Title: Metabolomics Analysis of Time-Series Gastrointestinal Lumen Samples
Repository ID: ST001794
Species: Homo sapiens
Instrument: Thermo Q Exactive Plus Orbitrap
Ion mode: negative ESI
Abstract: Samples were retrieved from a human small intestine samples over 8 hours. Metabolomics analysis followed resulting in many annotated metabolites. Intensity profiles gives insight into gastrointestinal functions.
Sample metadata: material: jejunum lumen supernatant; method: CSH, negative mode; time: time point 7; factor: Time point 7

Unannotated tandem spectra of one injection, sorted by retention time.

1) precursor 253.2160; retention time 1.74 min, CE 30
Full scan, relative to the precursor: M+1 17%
> 30 %: m/z 253.2159
≤ 5 %: m/z 235.2060

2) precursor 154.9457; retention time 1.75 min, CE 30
> 30 %: m/z 154.9456
≤ 5 %: m/z 72.9915

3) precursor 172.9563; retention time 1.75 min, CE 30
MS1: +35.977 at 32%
> 30 %: m/z 154.9456
5–30 %: m/z 172.9563

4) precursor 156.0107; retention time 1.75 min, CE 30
> 30 %: m/z 92.0489 156.0108
≤ 5 %: m/z 78.9716 79.9794

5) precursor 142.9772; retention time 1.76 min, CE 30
> 30 %: m/z 75.9286 135.1671 142.9778

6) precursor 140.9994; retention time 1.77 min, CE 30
> 30 %: m/z 78.4688

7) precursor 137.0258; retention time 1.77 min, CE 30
> 30 %: m/z 94.9788
5–30 %: m/z 76.9682 96.9121

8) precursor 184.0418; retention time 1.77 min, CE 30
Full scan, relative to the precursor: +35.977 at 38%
> 30 %: m/z 184.0419
5–30 %: m/z 166.0310
≤ 5 %: m/z 76.9684 96.6087

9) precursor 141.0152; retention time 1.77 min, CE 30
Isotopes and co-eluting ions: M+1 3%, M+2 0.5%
> 30 %: m/z 72.4376 76.8403 96.9925 137.3616

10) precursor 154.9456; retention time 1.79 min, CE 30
> 30 %: m/z 154.9456
≤ 5 %: m/z 154.9781 155.0341 155.1066

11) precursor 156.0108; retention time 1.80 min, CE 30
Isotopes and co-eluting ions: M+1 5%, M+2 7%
> 30 %: m/z 92.0489 156.0108
≤ 5 %: m/z 78.9716 79.9793

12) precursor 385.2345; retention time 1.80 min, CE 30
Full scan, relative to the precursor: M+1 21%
> 30 %: m/z 303.2317
5–30 %: m/z 259.2423 385.2340
≤ 5 %: m/z 303.1927

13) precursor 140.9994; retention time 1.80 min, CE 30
> 30 %: m/z 82.4205 89.1857 108.0557 114.8407 134.5180

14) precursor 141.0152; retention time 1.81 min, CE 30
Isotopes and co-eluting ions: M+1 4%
> 30 %: m/z 90.8253 112.2214 141.0188

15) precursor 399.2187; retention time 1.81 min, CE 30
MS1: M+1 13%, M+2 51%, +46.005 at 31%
> 30 %: m/z 303.2321
5–30 %: m/z 72.5902 72.7089 72.7903 88.1459 127.2496 159.5991 201.5405 210.2564

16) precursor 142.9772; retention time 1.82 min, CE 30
> 30 %: m/z 121.1042

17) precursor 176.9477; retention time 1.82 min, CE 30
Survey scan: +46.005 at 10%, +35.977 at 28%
> 30 %: m/z 156.9414
5–30 %: m/z 94.9788 158.9366 176.9480

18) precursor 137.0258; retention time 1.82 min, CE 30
> 30 %: m/z 94.9788
5–30 %: m/z 74.1828 76.9684 83.5060 109.2919 134.6388

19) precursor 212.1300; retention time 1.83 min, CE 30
> 30 %: m/z 140.9998 146.0957 148.1115
5–30 %: m/z 92.0489 134.0264 136.0419 156.0105

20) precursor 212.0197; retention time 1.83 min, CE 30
> 30 %: m/z 140.9998 146.0957 148.1115
5–30 %: m/z 92.0488 134.0261 136.0421 156.0107

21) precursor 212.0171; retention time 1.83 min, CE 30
> 30 %: m/z 140.9997 146.0958 148.1114
5–30 %: m/z 92.0488 134.0264 136.0421 156.0109

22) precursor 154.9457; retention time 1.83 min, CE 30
> 30 %: m/z 154.9457
≤ 5 %: m/z 72.9914

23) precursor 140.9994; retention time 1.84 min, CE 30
> 30 %: m/z 98.3575

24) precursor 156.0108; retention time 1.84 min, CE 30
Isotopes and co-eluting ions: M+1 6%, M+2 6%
> 30 %: m/z 92.0489 156.0107
≤ 5 %: m/z 78.9718 79.9795

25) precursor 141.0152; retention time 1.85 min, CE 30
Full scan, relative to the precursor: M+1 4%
> 30 %: m/z 75.4338 87.6557 141.0188

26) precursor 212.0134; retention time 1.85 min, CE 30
> 30 %: m/z 92.0489 140.9998 146.0957 148.1115
5–30 %: m/z 134.0265 136.0418 156.0105

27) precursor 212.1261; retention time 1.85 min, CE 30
> 30 %: m/z 92.0488 140.9998 146.0957 148.1114
5–30 %: m/z 134.0263 136.0419 156.0107 212.1230

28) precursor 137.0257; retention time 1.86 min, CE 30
> 30 %: m/z 94.9790
5–30 %: m/z 76.9687 123.7389 125.4082 133.1909

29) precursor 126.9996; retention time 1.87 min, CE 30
> 30 %: m/z 104.8349

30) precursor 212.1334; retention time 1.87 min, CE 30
> 30 %: m/z 92.0488 140.9999 146.0957 148.1115
5–30 %: m/z 134.0264 136.0421 156.0107 212.1373

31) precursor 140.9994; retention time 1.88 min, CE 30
> 30 %: m/z 108.1741 113.2949

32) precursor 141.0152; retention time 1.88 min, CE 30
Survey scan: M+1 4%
> 30 %: m/z 72.2256 81.1545 132.3751

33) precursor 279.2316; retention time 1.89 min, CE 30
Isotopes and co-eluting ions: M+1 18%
> 30 %: m/z 279.2316

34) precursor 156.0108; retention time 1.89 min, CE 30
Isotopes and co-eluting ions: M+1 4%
> 30 %: m/z 92.0489 156.0108
≤ 5 %: m/z 78.9717 79.9797

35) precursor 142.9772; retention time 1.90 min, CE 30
> 30 %: m/z 124.9673 142.9780

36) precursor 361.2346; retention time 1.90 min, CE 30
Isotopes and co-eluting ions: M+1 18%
> 30 %: m/z 279.2315
5–30 %: m/z 361.2345

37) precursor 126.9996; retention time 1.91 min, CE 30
> 30 %: m/z 89.2757 119.2881

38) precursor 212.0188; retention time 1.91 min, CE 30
> 30 %: m/z 92.0489 140.9998 146.0957 148.1115
5–30 %: m/z 136.0419 156.0108
≤ 5 %: m/z 134.0262 198.1189

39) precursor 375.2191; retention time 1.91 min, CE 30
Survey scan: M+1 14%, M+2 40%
> 30 %: m/z 279.2315
≤ 5 %: m/z 274.8805 292.8910 314.8724

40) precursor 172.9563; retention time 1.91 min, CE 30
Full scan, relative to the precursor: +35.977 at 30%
> 30 %: m/z 154.9456
5–30 %: m/z 172.9562
≤ 5 %: m/z 76.9683

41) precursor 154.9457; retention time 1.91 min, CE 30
> 30 %: m/z 154.9457
≤ 5 %: m/z 72.9917 83.0490 101.0747 108.0210

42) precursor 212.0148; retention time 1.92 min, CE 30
> 30 %: m/z 140.9998 146.0957 148.1114
5–30 %: m/z 92.0488 134.0265 136.0419 156.0108 212.0125

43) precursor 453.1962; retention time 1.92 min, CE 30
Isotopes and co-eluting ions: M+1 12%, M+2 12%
> 30 %: m/z 154.9457 172.9563
5–30 %: m/z 279.2321

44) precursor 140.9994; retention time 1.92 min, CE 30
> 30 %: m/z 87.5770 100.5712 108.5495 113.6503 115.6264

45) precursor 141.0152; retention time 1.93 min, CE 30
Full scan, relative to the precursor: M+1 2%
> 30 %: m/z 123.4566 141.0187

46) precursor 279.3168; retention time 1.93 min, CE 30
> 30 %: m/z 261.2212

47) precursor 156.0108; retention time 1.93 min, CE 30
> 30 %: m/z 92.0489 156.0108
≤ 5 %: m/z 78.9718 79.9796

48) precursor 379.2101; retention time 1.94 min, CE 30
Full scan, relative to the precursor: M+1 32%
> 30 %: m/z 98.9702 279.2315
5–30 %: m/z 281.2372
≤ 5 %: m/z 78.9642 172.0036 274.8802 280.2350 327.2224

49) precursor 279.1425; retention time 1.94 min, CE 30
> 30 %: m/z 279.2315
≤ 5 %: m/z 279.1593 279.3056 279.3217

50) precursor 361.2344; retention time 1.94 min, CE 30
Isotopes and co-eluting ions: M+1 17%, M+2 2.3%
> 30 %: m/z 279.2316
5–30 %: m/z 361.2346

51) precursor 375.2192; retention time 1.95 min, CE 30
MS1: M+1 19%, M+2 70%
> 30 %: m/z 279.2316
≤ 5 %: m/z 274.8792 314.8726

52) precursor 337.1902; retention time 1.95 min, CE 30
> 30 %: m/z 254.9063 279.2311 337.1895
5–30 %: m/z 82.9905 154.9464 158.0214 172.9565 194.9388 274.8794 304.1958 304.2330 318.8866 321.6750

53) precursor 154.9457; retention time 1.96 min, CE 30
> 30 %: m/z 154.9457
≤ 5 %: m/z 72.9915 95.9424

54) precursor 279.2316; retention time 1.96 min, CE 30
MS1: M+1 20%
> 30 %: m/z 279.2315
≤ 5 %: m/z 279.1381 279.3058

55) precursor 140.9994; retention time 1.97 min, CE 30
> 30 %: m/z 76.4507 126.7849

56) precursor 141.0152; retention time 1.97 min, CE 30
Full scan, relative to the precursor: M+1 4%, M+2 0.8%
> 30 %: m/z 74.1015 85.0968 90.1242 94.8887 103.9449 111.0688 116.8451 130.1366 138.1797

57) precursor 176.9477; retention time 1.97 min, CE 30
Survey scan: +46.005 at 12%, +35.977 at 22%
> 30 %: m/z 156.9414
5–30 %: m/z 94.9791 158.9371 176.9473
≤ 5 %: m/z 174.9535

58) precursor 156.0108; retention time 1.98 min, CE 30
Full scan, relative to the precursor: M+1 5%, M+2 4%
> 30 %: m/z 92.0489 156.0108
≤ 5 %: m/z 78.9716 79.9796

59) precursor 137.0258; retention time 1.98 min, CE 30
> 30 %: m/z 76.9683 94.9789
5–30 %: m/z 111.8849 119.2113

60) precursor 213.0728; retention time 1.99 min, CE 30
> 30 %: m/z 213.0767
5–30 %: m/z 149.1149
≤ 5 %: m/z 92.0491 93.0523 136.0420 137.0451 141.0002 142.0030 147.0992 148.1117 156.0105 157.0145

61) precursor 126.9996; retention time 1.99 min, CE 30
> 30 %: m/z 75.4213 81.9339 99.1455

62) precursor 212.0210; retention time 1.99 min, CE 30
> 30 %: m/z 92.0489 140.9997 146.0958 148.1114
5–30 %: m/z 134.0264 136.0419 156.0108

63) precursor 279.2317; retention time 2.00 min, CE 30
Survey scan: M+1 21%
> 30 %: m/z 279.2316
≤ 5 %: m/z 261.2196

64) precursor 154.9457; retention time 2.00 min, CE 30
> 30 %: m/z 154.9457
≤ 5 %: m/z 72.9914

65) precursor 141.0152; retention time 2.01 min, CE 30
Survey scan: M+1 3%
> 30 %: m/z 71.4364 73.7785 74.1594 80.8956 90.8776

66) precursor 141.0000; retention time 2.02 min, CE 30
> 30 %: m/z 86.2210 89.3904 125.9588

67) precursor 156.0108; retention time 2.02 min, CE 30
> 30 %: m/z 92.0489 156.0108
≤ 5 %: m/z 78.9719 79.9792

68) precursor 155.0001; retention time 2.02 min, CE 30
> 30 %: m/z 72.0090 72.9916 79.9246 98.0536 127.1582

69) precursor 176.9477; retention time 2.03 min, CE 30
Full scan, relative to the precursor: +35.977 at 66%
> 30 %: m/z 156.9413
5–30 %: m/z 94.9790 158.9366 176.9480

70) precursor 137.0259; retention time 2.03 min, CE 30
> 30 %: m/z 94.9788
5–30 %: m/z 76.9686 102.2182 116.3472

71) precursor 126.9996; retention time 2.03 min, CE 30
> 30 %: m/z 76.7991 106.3154 122.1320

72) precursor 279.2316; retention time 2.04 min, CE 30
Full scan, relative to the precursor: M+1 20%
> 30 %: m/z 279.2316
≤ 5 %: m/z 196.9341

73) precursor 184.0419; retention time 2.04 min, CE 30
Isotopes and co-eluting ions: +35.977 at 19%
> 30 %: m/z 184.0419
5–30 %: m/z 166.0313
≤ 5 %: m/z 76.9683 94.9791

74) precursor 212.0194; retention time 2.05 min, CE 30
> 30 %: m/z 92.0490 140.9998 146.0958 148.1114
5–30 %: m/z 134.0266 136.0421 156.0109

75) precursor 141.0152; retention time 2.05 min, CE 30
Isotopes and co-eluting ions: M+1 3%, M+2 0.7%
> 30 %: m/z 106.7475 111.4849 123.6016 134.6742 141.0188

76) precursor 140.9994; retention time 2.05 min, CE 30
> 30 %: m/z 141.0193

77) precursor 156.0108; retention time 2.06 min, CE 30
> 30 %: m/z 92.0489 156.0108
≤ 5 %: m/z 78.9719 79.9795 82.9401

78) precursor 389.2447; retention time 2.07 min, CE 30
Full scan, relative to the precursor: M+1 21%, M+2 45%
> 30 %: m/z 76.3888 98.1907 203.1316 248.2136 353.1992

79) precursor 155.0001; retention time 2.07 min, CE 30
> 30 %: m/z 72.9915

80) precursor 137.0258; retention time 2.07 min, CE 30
> 30 %: m/z 94.9789
5–30 %: m/z 71.2256 76.9685 83.2766 119.3361 126.2784

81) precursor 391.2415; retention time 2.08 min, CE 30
> 30 %: m/z 197.8642 331.2669
5–30 %: m/z 213.7990

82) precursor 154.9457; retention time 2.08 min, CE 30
> 30 %: m/z 154.9456
≤ 5 %: m/z 72.9912

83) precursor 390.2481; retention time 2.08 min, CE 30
> 30 %: m/z 81.1154 132.8673 152.9277 366.1443

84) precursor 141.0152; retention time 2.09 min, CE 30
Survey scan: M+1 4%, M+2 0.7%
> 30 %: m/z 89.6972 126.0695 141.0188

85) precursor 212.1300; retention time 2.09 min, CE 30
> 30 %: m/z 92.0489 140.9998 146.0958 148.1114
5–30 %: m/z 136.0419 156.0108

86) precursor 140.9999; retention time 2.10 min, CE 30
> 30 %: m/z 73.2904

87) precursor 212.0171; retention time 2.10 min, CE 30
> 30 %: m/z 92.0489 140.9998 146.0957 148.1115
5–30 %: m/z 136.0421 156.0108

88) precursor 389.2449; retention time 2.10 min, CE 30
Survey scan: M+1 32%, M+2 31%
> 30 %: m/z 73.9542 107.8596 162.1929 199.8081 288.9931

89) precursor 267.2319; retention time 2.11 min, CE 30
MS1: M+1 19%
> 30 %: m/z 267.2318
≤ 5 %: m/z 183.9326

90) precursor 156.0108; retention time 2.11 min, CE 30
> 30 %: m/z 92.0490 156.0108
≤ 5 %: m/z 78.9715 79.9794

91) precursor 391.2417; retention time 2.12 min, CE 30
> 30 %: m/z 79.4171 173.8803 202.3303 219.5015 331.2668
